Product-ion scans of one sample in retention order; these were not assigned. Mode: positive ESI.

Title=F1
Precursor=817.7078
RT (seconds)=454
Peak m/z,RelativeIntensity
184.0728,0.24
185.0771,0.10
186.0786,0.07
620.5936,0.43
632.5633,0.07
638.6045,1.00
800.6593,0.93
//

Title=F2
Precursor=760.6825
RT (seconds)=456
Peak m/z,RelativeIntensity
184.0732,1.00
313.2735,0.07
339.2899,0.04
563.5375,0.21
580.5917,0.10
581.5474,0.16
597.5981,0.04
598.6015,0.16
619.5659,0.40
//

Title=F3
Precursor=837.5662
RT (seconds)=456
Peak m/z,RelativeIntensity
175.0371,0.04
175.1182,1.00
184.0726,0.34
652.5447,0.10
654.5397,0.04
657.6212,0.04
664.4632,0.05
777.3895,0.05
778.6135,0.04
819.6915,0.06
//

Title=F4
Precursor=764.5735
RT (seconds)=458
Peak m/z,RelativeIntensity
102.1288,0.18
184.0735,0.01
439.2023,0.02
495.2650,0.06
551.3269,0.08
607.3884,0.12
663.4517,0.31
764.5732,1.00
//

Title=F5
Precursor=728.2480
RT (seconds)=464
Peak m/z,RelativeIntensity
292.3018,0.04
337.2728,0.06
339.2907,1.00
390.2776,0.55
462.2996,0.07
587.5352,0.32
710.5766,0.04
//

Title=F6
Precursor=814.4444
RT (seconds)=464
Peak m/z,RelativeIntensity
125.0002,0.07
184.0732,1.00
185.0756,0.40
796.6768,0.24
812.0890,0.11
//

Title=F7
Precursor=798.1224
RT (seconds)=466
Peak m/z,RelativeIntensity
262.2531,0.26
263.2563,0.16
599.5894,0.15
616.6033,0.11
617.6030,0.45
618.6107,0.26
636.6258,0.20
657.5825,0.34
779.6609,1.00
780.6635,0.60
//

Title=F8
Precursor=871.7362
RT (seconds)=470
Peak m/z,RelativeIntensity
184.0727,0.16
686.6119,0.08
766.6551,0.06
795.6793,0.10
813.6821,1.00
871.7437,0.93
//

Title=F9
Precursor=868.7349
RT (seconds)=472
Peak m/z,RelativeIntensity
59.0635,0.03
264.2696,0.04
612.6057,0.04
630.6185,0.15
648.6297,0.02
792.6719,0.34
810.6810,0.10
868.7342,1.00
//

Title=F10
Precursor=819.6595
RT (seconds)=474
Peak m/z,RelativeIntensity
184.0739,0.11
185.0763,0.05
186.0771,0.03
622.6123,0.18
640.6254,0.41
802.6782,0.41
819.6674,1.00
//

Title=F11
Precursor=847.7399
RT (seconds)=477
Peak m/z,RelativeIntensity
184.0733,0.13
650.6369,0.04
661.6076,0.09
662.6162,1.00
668.6459,0.07
789.6812,0.96
830.6982,0.07
//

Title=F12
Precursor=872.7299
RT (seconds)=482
Peak m/z,RelativeIntensity
652.6451,0.05
687.6275,1.00
814.6913,0.07
//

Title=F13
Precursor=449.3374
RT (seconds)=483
Peak m/z,RelativeIntensity
59.0631,0.46
449.3397,1.00
//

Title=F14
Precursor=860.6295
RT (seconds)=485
Peak m/z,RelativeIntensity
675.6282,1.00
802.6862,0.11
//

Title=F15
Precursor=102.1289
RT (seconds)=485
Peak m/z,RelativeIntensity
58.0680,0.05
60.0474,1.00
60.0837,0.21
102.1282,0.92
//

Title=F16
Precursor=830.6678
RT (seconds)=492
Peak m/z,RelativeIntensity
184.0742,0.08
264.2702,0.08
265.2734,0.08
630.6182,0.06
631.6230,0.12
632.6259,0.31
648.6308,0.06
649.6332,0.14
650.6371,0.41
812.6881,1.00
//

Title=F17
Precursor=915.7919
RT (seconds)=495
Peak m/z,RelativeIntensity
184.0720,0.09
648.6271,0.06
810.6749,0.17
815.6926,0.06
828.6797,0.04
856.6721,0.05
857.6771,1.00
915.7878,0.82
//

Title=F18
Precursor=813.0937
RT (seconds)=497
Peak m/z,RelativeIntensity
264.2687,0.37
282.2799,0.04
614.6224,0.17
632.6327,0.57
633.6354,0.07
650.6395,0.14
794.6859,1.00
795.6852,0.20
//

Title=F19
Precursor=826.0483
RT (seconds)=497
Peak m/z,RelativeIntensity
262.2524,0.09
263.2537,0.07
627.6256,0.12
644.6268,0.06
645.6354,0.43
646.6403,0.05
664.6626,0.12
807.6878,1.00
808.6842,0.04
815.7052,0.06
//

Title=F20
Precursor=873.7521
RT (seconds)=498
Peak m/z,RelativeIntensity
184.0730,0.15
688.6272,0.12
815.6990,1.00
//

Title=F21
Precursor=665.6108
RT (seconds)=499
Peak m/z,RelativeIntensity
289.2547,0.08
290.2570,0.09
341.3061,0.51
342.3081,0.55
363.2908,0.22
364.2932,0.26
553.3311,0.06
609.3967,0.09
630.5535,1.00
648.5606,0.40
//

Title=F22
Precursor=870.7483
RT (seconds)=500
Peak m/z,RelativeIntensity
59.0638,0.09
184.0732,0.96
264.2688,0.11
614.6224,0.11
632.6335,0.44
650.6426,0.07
794.6859,1.00
812.6975,0.31
867.9189,0.13
//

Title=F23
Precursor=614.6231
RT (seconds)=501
Peak m/z,RelativeIntensity
264.2686,0.56
313.2735,0.53
327.2901,0.06
341.3052,0.50
579.5327,1.00
597.5422,0.07
614.6163,0.75
//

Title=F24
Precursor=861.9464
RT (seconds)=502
Peak m/z,RelativeIntensity
354.4089,1.00
861.9429,0.35
//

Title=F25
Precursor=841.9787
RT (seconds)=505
Peak m/z,RelativeIntensity
184.0729,1.00
644.6329,0.16
658.6360,0.13
661.6641,0.05
662.6415,0.17
679.6772,0.05
782.6238,0.37
823.7100,0.12
824.6955,0.56
839.6920,0.05
//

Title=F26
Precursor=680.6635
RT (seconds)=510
Peak m/z,RelativeIntensity
383.3156,0.08
407.3150,0.13
439.2029,0.05
495.2639,0.22
551.3267,0.26
575.5033,0.13
607.3885,0.33
662.6425,0.06
663.4542,1.00
680.6613,0.26
//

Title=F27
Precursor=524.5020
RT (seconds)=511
Peak m/z,RelativeIntensity
310.3479,0.02
324.3653,0.02
342.3630,0.01
354.4097,0.01
366.3776,0.03
394.3749,0.05
412.3775,0.17
478.5309,0.13
522.9199,0.02
524.5070,1.00
//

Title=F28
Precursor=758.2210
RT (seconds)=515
Peak m/z,RelativeIntensity
184.0726,0.03
221.0858,0.03
281.0505,0.14
341.0155,0.06
355.0715,0.05
415.0365,0.04
420.3264,0.03
429.0846,0.08
503.1035,0.12
758.2197,1.00
//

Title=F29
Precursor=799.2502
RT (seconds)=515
Peak m/z,RelativeIntensity
184.0715,0.17
264.2693,0.26
391.2897,0.16
392.2897,0.22
618.6227,0.22
619.5967,0.16
619.6317,0.35
781.6583,0.61
781.6945,0.42
799.2399,1.00
//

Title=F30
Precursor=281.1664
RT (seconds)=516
Peak m/z,RelativeIntensity
149.0229,0.52
150.0266,0.72
151.0277,1.00
206.0925,0.08
207.0902,0.18
281.1647,0.22
//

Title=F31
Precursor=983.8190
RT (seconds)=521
Peak m/z,RelativeIntensity
280.2641,0.17
282.2782,0.32
308.2955,0.29
561.5225,0.19
578.5254,0.15
587.5328,0.21
896.7051,0.46
902.7166,0.11
966.6880,0.14
966.7875,1.00
//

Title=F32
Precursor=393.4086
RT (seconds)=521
Peak m/z,RelativeIntensity
149.0228,0.26
150.0265,0.28
151.0287,0.16
167.0326,0.03
168.0386,0.04
169.0388,0.04
280.1630,0.03
281.1639,0.02
376.2591,0.08
393.4063,1.00
//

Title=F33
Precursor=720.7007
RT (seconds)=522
Peak m/z,RelativeIntensity
59.0632,0.07
184.0730,0.05
579.5220,0.15
579.5448,0.14
605.5468,0.66
662.6913,0.11
685.5926,0.05
703.5052,0.06
703.6065,0.06
720.6981,1.00
//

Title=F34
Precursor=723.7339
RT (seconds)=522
Peak m/z,RelativeIntensity
88.1132,0.10
551.3313,0.12
580.3598,0.05
607.3882,0.19
636.6287,0.09
663.4570,0.55
706.5006,1.00
723.7327,0.50
//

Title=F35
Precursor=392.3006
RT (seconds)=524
Peak m/z,RelativeIntensity
149.0233,1.00
150.0264,0.54
167.0340,0.13
168.0375,0.07
280.1614,0.07
//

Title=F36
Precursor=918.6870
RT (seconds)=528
Peak m/z,RelativeIntensity
184.0710,0.03
536.5775,0.03
689.6426,0.08
690.6487,0.27
735.6153,0.04
830.6748,0.04
831.6621,0.28
859.6108,0.04
860.6985,0.22
918.6925,1.00
//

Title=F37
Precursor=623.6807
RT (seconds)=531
Peak m/z,RelativeIntensity
88.1139,0.13
536.5784,1.00
623.6774,0.41
//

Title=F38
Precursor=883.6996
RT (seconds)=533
Peak m/z,RelativeIntensity
184.0722,0.11
711.6223,0.08
835.6158,0.12
872.7093,1.00
873.7147,0.06
883.6971,0.27
//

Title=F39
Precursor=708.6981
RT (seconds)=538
Peak m/z,RelativeIntensity
59.0636,0.06
407.3159,0.10
409.3315,0.08
411.3488,0.07
575.5065,0.02
603.5339,0.14
621.6328,0.02
632.6327,0.03
650.6400,0.04
708.6951,1.00
//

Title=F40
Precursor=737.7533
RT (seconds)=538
Peak m/z,RelativeIntensity
88.1137,0.05
594.3779,0.07
632.6340,0.06
650.6393,0.10
702.5847,0.09
720.5183,1.00
737.7510,0.42
//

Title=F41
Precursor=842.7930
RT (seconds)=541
Peak m/z,RelativeIntensity
184.0734,0.19
452.5193,1.00
662.6799,0.10
680.6929,0.17
824.7092,0.07
//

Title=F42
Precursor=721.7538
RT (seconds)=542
Peak m/z,RelativeIntensity
59.0636,0.14
88.1132,0.23
397.2752,0.98
424.3864,0.11
580.5367,0.20
606.5554,0.47
634.6561,0.21
686.6174,0.72
704.6232,0.25
721.7532,1.00
//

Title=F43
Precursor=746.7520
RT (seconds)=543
Peak m/z,RelativeIntensity
88.1137,0.14
184.0719,0.65
310.3067,0.07
339.2865,0.13
354.4036,0.08
355.4147,0.12
605.5504,0.87
711.6166,0.08
729.6456,0.08
746.7512,1.00
//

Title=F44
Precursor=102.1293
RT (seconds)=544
Peak m/z,RelativeIntensity
58.0688,0.07
60.0471,0.66
60.0827,0.29
74.0981,0.04
102.1278,1.00
//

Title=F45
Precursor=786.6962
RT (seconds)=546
Peak m/z,RelativeIntensity
88.1134,0.09
184.0735,0.58
392.2869,0.08
395.3535,0.18
491.4156,0.09
508.5851,0.22
645.6267,0.08
768.6601,0.07
769.6282,0.09
786.6906,1.00
//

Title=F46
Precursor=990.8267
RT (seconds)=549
Peak m/z,RelativeIntensity
264.2700,0.03
546.5264,0.04
725.6339,0.02
849.6339,0.02
872.7000,0.02
872.7238,0.03
873.7133,0.05
908.7095,0.27
972.8259,0.10
990.8276,1.00
//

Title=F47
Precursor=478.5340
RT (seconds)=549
Peak m/z,RelativeIntensity
88.1131,0.26
478.5346,1.00
//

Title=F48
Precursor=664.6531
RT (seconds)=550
Peak m/z,RelativeIntensity
264.2665,0.15
439.2044,0.16
440.2091,0.21
495.2688,0.25
496.2688,0.62
552.3316,0.69
576.6061,0.16
577.6107,0.64
608.3945,1.00
646.6544,0.67
//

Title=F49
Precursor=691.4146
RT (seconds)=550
Peak m/z,RelativeIntensity
301.1413,0.28
413.2656,1.00
691.4183,0.28
//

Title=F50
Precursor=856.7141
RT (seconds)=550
Peak m/z,RelativeIntensity
184.0729,0.11
466.5093,0.25
578.6346,0.02
715.6656,0.03
761.5046,0.04
773.5446,0.03
791.5491,0.03
838.7160,0.02
856.7163,1.00
//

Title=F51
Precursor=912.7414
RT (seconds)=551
Peak m/z,RelativeIntensity
184.0738,0.06
522.5609,0.02
613.4802,0.03
615.4996,0.04
792.7368,0.03
793.7352,0.17
825.5731,0.05
853.5850,0.02
895.7468,0.05
912.7354,1.00
//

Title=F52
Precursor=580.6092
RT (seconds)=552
Peak m/z,RelativeIntensity
282.3142,0.07
301.1397,0.94
302.1435,1.00
517.4639,0.07
534.5928,0.07
538.5493,0.06
548.5762,0.21
562.5425,0.06
563.5673,0.04
563.5905,0.04
//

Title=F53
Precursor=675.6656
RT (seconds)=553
Peak m/z,RelativeIntensity
360.3515,0.34
640.6273,1.00
642.2897,0.06
642.6675,0.16
658.6389,0.07
675.6647,0.09
//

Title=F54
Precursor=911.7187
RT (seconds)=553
Peak m/z,RelativeIntensity
102.1290,0.04
564.5980,0.07
792.7297,1.00
852.5968,0.23
852.6534,0.06
//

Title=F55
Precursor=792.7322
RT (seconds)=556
Peak m/z,RelativeIntensity
466.5355,0.02
605.5485,0.01
606.5575,0.02
607.5563,0.10
651.5116,0.01
651.5405,0.03
691.6600,0.01
696.5859,0.02
734.5777,0.03
792.7288,1.00
//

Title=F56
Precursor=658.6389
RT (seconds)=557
Peak m/z,RelativeIntensity
360.3518,0.10
640.6298,0.68
658.6485,1.00
//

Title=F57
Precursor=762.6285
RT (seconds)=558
Peak m/z,RelativeIntensity
184.0727,0.58
463.3777,0.16
465.3952,0.33
489.3898,0.10
491.4117,0.26
547.4691,0.11
573.4846,0.19
575.5002,0.16
601.5229,0.15
680.6150,1.00
//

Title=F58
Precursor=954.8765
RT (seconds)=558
Peak m/z,RelativeIntensity
564.6071,1.00
641.6378,0.05
835.6346,0.05
837.6106,0.05
894.6584,0.05
894.7112,0.12
896.7156,0.11
//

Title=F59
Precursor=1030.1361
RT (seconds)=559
Peak m/z,RelativeIntensity
466.5350,1.00
480.5157,0.11
481.5061,0.04
988.8172,0.12
1012.9106,0.06
1030.1484,0.23
//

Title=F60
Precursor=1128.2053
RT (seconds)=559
Peak m/z,RelativeIntensity
466.5354,0.10
548.5750,0.09
564.6098,1.00
580.6262,0.13
923.6994,0.13
1128.2012,0.97
//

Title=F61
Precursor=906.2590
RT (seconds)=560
Peak m/z,RelativeIntensity
221.0838,0.03
267.0013,0.01
281.0492,0.03
341.0189,0.05
355.0702,0.12
400.9856,0.01
415.0374,0.01
429.0897,0.16
847.6804,0.01
906.2562,1.00
//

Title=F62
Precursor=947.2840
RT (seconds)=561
Peak m/z,RelativeIntensity
59.0634,0.03
355.4080,0.02
382.4386,0.04
383.4406,0.02
887.6146,0.02
888.7440,0.03
894.7142,0.03
922.6996,0.04
923.7410,0.02
947.2802,1.00
//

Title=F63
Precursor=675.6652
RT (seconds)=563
Peak m/z,RelativeIntensity
360.3520,0.16
640.6279,1.00
675.6666,0.14
//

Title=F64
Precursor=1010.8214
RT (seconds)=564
Peak m/z,RelativeIntensity
313.2730,0.06
427.3035,0.03
549.4868,0.09
574.5516,0.04
584.5664,0.03
592.5648,0.11
610.5762,0.05
612.5917,0.03
992.8404,0.59
1010.8352,1.00
//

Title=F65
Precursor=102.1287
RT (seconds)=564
Peak m/z,RelativeIntensity
58.0684,0.08
60.0477,0.92
60.0839,0.27
74.0977,0.05
102.1278,1.00
//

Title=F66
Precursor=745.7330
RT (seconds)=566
Peak m/z,RelativeIntensity
354.4130,0.14
355.4145,0.16
466.5247,0.09
466.5441,0.04
467.5201,0.04
467.5420,0.14
603.5172,0.04
604.5392,0.21
728.6780,0.04
745.7276,1.00
//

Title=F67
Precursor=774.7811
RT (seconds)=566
Peak m/z,RelativeIntensity
88.1127,0.10
184.0713,0.26
338.3420,0.24
339.2885,0.33
382.4447,0.13
383.4447,0.21
384.4482,0.15
659.5950,0.13
687.6886,0.16
774.7822,1.00
//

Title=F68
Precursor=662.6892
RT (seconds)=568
Peak m/z,RelativeIntensity
264.2637,0.05
341.3054,0.08
382.4488,0.12
383.4432,0.17
384.4523,0.20
480.5509,0.06
604.6385,0.21
626.5972,0.06
644.5911,0.24
662.6859,1.00
//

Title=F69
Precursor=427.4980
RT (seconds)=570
Peak m/z,RelativeIntensity
338.3785,0.20
339.3817,1.00
340.3916,0.12
341.3971,0.07
356.3890,0.12
357.3918,0.59
383.4461,0.04
//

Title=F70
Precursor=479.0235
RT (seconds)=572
Peak m/z,RelativeIntensity
88.1130,1.00
89.1162,0.14
//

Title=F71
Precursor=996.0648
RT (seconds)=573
Peak m/z,RelativeIntensity
264.2681,0.05
480.5507,0.39
977.8564,1.00
996.0671,0.34
//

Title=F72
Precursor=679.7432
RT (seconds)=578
Peak m/z,RelativeIntensity
88.1132,0.11
592.6389,1.00
679.7436,0.22
//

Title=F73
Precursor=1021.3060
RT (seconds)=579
Peak m/z,RelativeIntensity
264.2677,0.15
401.2936,0.05
576.5722,0.17
577.5813,0.10
602.5958,0.14
603.5940,0.07
620.5946,0.06
1002.8707,0.72
1003.8654,1.00
1021.3019,0.37
//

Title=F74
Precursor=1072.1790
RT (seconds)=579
Peak m/z,RelativeIntensity
480.5502,1.00
1072.1852,0.34
//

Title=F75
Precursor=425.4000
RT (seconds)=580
Peak m/z,RelativeIntensity
283.3236,0.02
285.3408,0.03
300.3280,0.19
301.3283,0.41
425.3991,1.00
//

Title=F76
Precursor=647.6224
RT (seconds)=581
Peak m/z,RelativeIntensity
252.2677,0.06
264.2693,0.35
265.2712,0.31
291.1187,0.05
347.1751,0.05
441.2849,0.10
617.6040,0.11
629.5187,0.04
629.6118,1.00
629.6610,0.09
//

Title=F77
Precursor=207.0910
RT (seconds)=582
Peak m/z,RelativeIntensity
65.9286,0.06
80.9513,0.23
124.9394,0.25
132.0691,0.08
151.0349,0.14
165.9579,0.50
165.9705,1.00
//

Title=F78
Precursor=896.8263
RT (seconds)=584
Peak m/z,RelativeIntensity
207.9977,0.09
506.5638,1.00
689.6521,0.05
711.6301,0.07
//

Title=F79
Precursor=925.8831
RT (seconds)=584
Peak m/z,RelativeIntensity
647.5967,0.08
742.6579,0.06
764.6993,0.20
769.5964,0.11
778.7050,0.13
782.6454,0.09
820.7674,1.00
825.6183,0.06
849.7855,0.08
890.7578,0.06
//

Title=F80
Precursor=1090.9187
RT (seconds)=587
Peak m/z,RelativeIntensity
628.5997,0.11
646.6118,0.11
1072.9099,0.78
1090.9120,1.00
//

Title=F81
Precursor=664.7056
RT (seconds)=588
Peak m/z,RelativeIntensity
59.0641,0.04
284.2945,0.06
495.2661,0.04
496.2676,0.08
551.3236,0.03
552.3293,0.10
606.6563,0.65
608.3951,0.14
646.6112,0.07
664.7072,1.00
//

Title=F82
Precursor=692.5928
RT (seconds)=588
Peak m/z,RelativeIntensity
301.1411,0.31
302.1450,0.19
413.2671,0.65
414.2699,1.00
577.5170,0.69
605.6406,0.23
634.6878,0.25
692.5885,0.33
//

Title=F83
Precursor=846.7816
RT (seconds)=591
Peak m/z,RelativeIntensity
184.0732,0.10
574.4850,0.04
575.4972,0.06
661.6104,1.00
788.6290,0.05
//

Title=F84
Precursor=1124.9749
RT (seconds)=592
Peak m/z,RelativeIntensity
630.6202,0.03
640.6210,0.02
1048.9004,0.02
1066.9115,0.01
1106.9348,0.26
1124.9675,1.00
//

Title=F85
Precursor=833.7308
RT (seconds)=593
Peak m/z,RelativeIntensity
59.0621,0.04
547.4703,0.01
577.5266,0.02
579.4598,0.01
648.6072,0.02
650.5832,0.01
746.7779,0.01
774.5680,0.01
815.8502,0.01
833.7272,1.00
//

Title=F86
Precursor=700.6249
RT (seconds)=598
Peak m/z,RelativeIntensity
143.0158,0.13
413.3074,0.33
683.6016,1.00
700.6219,0.58
//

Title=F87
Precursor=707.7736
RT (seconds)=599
Peak m/z,RelativeIntensity
88.1140,0.07
508.5860,0.05
509.5814,0.11
620.6688,1.00
707.7739,0.56
//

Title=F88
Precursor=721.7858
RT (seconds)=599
Peak m/z,RelativeIntensity
102.1270,0.21
508.5794,0.73
510.5883,0.10
580.5422,0.10
606.5509,0.55
620.6730,1.00
634.6616,0.09
634.6895,0.28
639.5018,0.10
721.7839,1.00
//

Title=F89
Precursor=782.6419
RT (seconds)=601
Peak m/z,RelativeIntensity
184.0725,0.04
264.2685,0.08
508.5884,0.02
537.4901,0.02
599.5114,0.02
602.5865,0.16
604.5911,0.02
620.6035,0.05
723.4940,0.05
782.6506,1.00
//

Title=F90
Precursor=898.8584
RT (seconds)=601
Peak m/z,RelativeIntensity
508.5812,1.00
598.4908,0.10
599.5002,0.27
600.5068,0.51
601.5103,0.58
602.5220,0.10
603.5253,0.11
863.7368,0.04
881.7505,0.48
//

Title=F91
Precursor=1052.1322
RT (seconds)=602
Peak m/z,RelativeIntensity
508.5814,1.00
625.6250,0.04
632.6342,0.05
633.6339,0.07
1033.9193,0.61
1052.1309,0.96
//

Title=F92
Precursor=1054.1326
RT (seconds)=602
Peak m/z,RelativeIntensity
508.5825,0.68
509.5864,0.28
510.5905,0.13
1035.9194,0.14
1054.1350,1.00
//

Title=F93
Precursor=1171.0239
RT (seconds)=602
Peak m/z,RelativeIntensity
508.5821,1.00
1171.0259,0.68
//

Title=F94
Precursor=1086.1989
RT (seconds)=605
Peak m/z,RelativeIntensity
264.2669,0.06
508.5806,0.97
640.6271,0.13
650.6440,0.08
668.6448,0.17
888.8728,0.10
1050.9200,0.32
1068.9303,1.00
1069.9391,0.05
1086.2072,0.24
//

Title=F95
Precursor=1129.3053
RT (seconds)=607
Peak m/z,RelativeIntensity
221.0824,0.02
341.0178,0.02
355.0677,0.05
429.0861,0.06
430.0858,0.04
508.5800,0.03
509.5919,0.03
851.7007,0.06
1110.9404,0.02
1129.3137,1.00
//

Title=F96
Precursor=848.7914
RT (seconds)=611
Peak m/z,RelativeIntensity
548.4752,0.30
549.4852,0.47
550.4908,0.60
551.4963,0.64
574.4916,0.73
575.4957,1.00
576.5070,0.73
577.5095,0.84
603.5257,0.26
831.7349,0.29
//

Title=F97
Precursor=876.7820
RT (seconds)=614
Peak m/z,RelativeIntensity
576.4972,0.08
577.5029,0.10
578.5125,0.12
579.5171,0.07
601.5076,0.04
602.5114,0.08
603.5192,0.07
691.6492,0.04
859.7556,0.08
876.7855,1.00
//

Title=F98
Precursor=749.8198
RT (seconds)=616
Peak m/z,RelativeIntensity
102.1291,0.15
648.6984,1.00
662.7320,0.15
749.8157,0.87
//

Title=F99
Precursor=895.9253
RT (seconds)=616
Peak m/z,RelativeIntensity
551.4971,1.00
591.8176,0.18
592.8369,0.20
623.5085,0.71
712.6155,0.21
827.7049,0.26
830.6437,0.26
836.6310,0.31
860.6940,0.19
860.7233,0.25
//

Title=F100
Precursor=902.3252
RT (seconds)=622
Peak m/z,RelativeIntensity
601.5187,0.45
602.5213,1.00
603.5273,0.55
604.5369,0.47
605.5381,0.16
884.7715,0.10
885.7812,0.08
902.3237,0.04
//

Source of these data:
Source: Mus musculus
Time: 24 weeks of age
Treatment: high-fat diet plus streptozotocin
Material: dorsal root ganglia
Strain: C57BL/6
Project: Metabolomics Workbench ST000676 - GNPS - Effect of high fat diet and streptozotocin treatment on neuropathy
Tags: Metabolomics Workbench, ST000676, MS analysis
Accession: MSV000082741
